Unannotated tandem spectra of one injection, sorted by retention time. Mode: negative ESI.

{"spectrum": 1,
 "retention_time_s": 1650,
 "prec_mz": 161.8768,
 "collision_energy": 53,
 "peakList": [[77.089,18],[91.990,39],[97.865,21],[143.866,100],[161.877,64]]}

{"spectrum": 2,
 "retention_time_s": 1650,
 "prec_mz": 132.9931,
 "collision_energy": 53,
 "peakList": [[68.996,100],[71.014,19],[115.005,16]]}

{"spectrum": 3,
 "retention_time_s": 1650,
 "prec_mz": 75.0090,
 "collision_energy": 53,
 "peakList": [[58.262,15],[75.009,100]]}

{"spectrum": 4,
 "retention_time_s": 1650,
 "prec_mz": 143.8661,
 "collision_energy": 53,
 "peakList": [[59.579,82],[76.636,82],[91.993,92],[112.607,84],[121.309,81],[125.577,100]]}

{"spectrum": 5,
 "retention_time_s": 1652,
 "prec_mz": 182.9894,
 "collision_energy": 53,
 "peakList": [[68.996,100],[112.987,28]]}

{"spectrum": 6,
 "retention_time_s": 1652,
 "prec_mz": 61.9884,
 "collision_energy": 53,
 "peakList": [[61.988,100]]}

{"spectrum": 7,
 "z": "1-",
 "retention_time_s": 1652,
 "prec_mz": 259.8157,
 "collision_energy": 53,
 "peakList": [[51.978,34],[91.989,77],[91.993,90],[184.877,53],[186.875,100],[188.998,48],[191.238,49],[202.888,48]]}

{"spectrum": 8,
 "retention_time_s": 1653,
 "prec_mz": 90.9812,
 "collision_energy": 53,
 "peakList": [[63.922,81],[64.303,92],[84.928,92],[85.681,100]]}

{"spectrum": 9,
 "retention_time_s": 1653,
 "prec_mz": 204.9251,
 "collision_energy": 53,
 "peakList": [[61.988,100],[72.992,4],[91.990,7],[103.963,4],[132.955,4]]}

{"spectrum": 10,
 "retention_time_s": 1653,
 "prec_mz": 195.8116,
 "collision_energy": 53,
 "peakList": [[61.988,76],[91.992,70],[160.844,100],[185.861,40]]}

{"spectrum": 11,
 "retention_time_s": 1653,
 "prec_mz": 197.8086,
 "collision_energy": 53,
 "peakList": [[55.311,8],[61.988,100],[74.354,9],[86.694,11],[91.993,17],[121.564,9],[162.841,20],[180.462,11]]}

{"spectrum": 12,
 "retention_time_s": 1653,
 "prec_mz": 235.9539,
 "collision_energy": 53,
 "peakList": [[50.686,5],[61.988,100],[78.335,5],[80.562,5],[80.802,5],[91.992,13],[94.989,6],[152.308,6]]}

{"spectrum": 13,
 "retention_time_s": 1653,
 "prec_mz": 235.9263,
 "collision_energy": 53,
 "peakList": [[54.295,5],[61.988,100],[76.998,7],[91.992,16],[95.770,8]]}

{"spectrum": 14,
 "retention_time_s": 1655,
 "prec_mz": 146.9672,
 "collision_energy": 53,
 "peakList": [[61.988,100]]}

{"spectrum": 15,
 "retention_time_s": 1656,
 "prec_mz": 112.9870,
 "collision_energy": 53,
 "peakList": [[68.996,100],[112.987,4]]}

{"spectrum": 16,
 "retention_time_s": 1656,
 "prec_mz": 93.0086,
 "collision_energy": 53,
 "peakList": [[61.892,35],[63.027,31],[65.014,64],[93.010,100]]}

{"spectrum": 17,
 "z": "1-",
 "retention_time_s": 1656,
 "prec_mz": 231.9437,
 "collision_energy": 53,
 "peakList": [[61.988,100],[99.926,8],[146.967,2]]}

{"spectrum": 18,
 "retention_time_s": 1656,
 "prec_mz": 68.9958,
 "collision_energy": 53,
 "peakList": [[69.010,100]]}

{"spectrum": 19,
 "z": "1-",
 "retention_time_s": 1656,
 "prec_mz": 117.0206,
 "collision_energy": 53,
 "peakList": [[64.995,15],[73.030,100],[99.927,85],[117.021,31]]}

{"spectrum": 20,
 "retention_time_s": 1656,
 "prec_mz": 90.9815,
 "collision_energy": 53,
 "peakList": [[50.353,82],[52.734,69],[75.553,89],[75.558,91],[85.704,100]]}

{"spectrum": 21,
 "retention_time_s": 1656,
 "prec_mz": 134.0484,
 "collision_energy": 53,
 "peakList": [[78.890,22],[79.911,23],[84.906,23],[91.994,37],[107.038,36],[134.049,100]]}

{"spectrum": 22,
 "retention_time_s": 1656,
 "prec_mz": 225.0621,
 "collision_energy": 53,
 "peakList": [[50.039,36],[61.988,100],[104.929,93],[177.140,45],[206.957,50]]}

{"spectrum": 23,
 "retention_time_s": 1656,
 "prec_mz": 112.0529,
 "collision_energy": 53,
 "peakList": [[74.092,23],[91.991,31],[99.938,18],[112.053,100]]}

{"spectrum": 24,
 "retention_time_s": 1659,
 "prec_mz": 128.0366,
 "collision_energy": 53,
 "peakList": [[57.089,6],[91.988,9],[91.993,14],[128.037,100]]}

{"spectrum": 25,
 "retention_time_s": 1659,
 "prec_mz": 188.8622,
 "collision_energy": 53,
 "peakList": [[54.952,8],[61.988,100],[124.893,11],[142.870,23],[146.947,9],[160.880,13]]}

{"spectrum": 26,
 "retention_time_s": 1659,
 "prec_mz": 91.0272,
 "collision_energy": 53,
 "peakList": [[50.526,87],[54.197,85],[62.348,97],[68.164,84],[72.631,92],[78.648,100]]}

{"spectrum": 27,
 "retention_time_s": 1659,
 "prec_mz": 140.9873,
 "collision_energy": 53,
 "peakList": [[57.520,71],[85.669,77],[92.446,90],[95.628,100],[99.339,78],[107.534,97],[110.783,86]]}

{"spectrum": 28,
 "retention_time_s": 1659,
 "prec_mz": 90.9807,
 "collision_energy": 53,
 "peakList": [[69.348,96],[84.690,100]]}

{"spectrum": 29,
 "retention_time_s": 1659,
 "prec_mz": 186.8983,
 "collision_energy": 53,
 "peakList": [[61.988,100],[91.992,10],[122.896,31],[133.985,7]]}

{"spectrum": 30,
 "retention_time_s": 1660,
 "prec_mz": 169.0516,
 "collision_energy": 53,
 "peakList": [[61.988,100],[80.087,50],[91.992,62],[96.884,56],[97.112,56],[101.972,54],[122.896,100]]}

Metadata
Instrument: Thermo Q Exactive Orbitrap
Sample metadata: run type: blank
Data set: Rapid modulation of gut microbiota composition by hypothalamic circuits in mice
